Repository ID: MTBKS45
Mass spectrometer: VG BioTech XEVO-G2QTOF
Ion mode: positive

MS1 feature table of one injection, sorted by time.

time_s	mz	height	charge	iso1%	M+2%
313	154.990	3.4e2	-	-	-
313	128.949	2.7e2	-	-	-
314	130.009	3.4e2	-	-	-
315	158.002	4.4e2	-	-	-
315	279.094	3.3e2	-	-	-
316	323.259	2.8e2	-	-	-
316	159.966	2.7e2	-	-	-
316	199.989	3.8e2	-	-	-
316	182.984	3.2e2	-	-	-
317	169.978	3.9e2	-	-	-
317	158.004	3.7e2	-	-	-
317	182.987	4.2e2	-	-	-
317	112.018	5.8e2	-	-	-
317	141.959	5.5e2	-	-	-
318	207.064	3.3e2	-	-	-
318	503.322	3.4e2	-	-	-
318	398.169	3.7e2	-	-	-
318	128.951	2.6e2	-	-	-
318	451.084	3.0e2	1	21	-
318	202.127	3.3e2	-	-	-
318	218.104	2.8e2	-	-	-
319	154.991	3.3e2	-	-	-
319	171.995	3.3e2	-	-	-
319	252.111	3.0e2	-	-	-
319	199.993	2.6e2	-	-	-
319	171.149	2.8e2	-	-	-
319	182.985	4.9e2	-	-	-
320	176.973	2.7e2	-	-	-
320	199.989	4.0e2	-	-	-
321	182.989	4.0e2	-	-	-
321	128.954	3.7e2	-	-	-
321	141.959	4.8e2	-	-	-
321	171.152	2.7e2	-	-	-
321	199.985	2.7e2	-	-	-
322	543.206	2.6e2	-	-	-
322	112.018	5.6e2	-	-	-
322	159.965	3.5e2	-	-	-
323	113.963	2.8e2	-	-	-
324	154.993	3.5e2	-	-	-
324	503.326	3.2e2	-	-	-
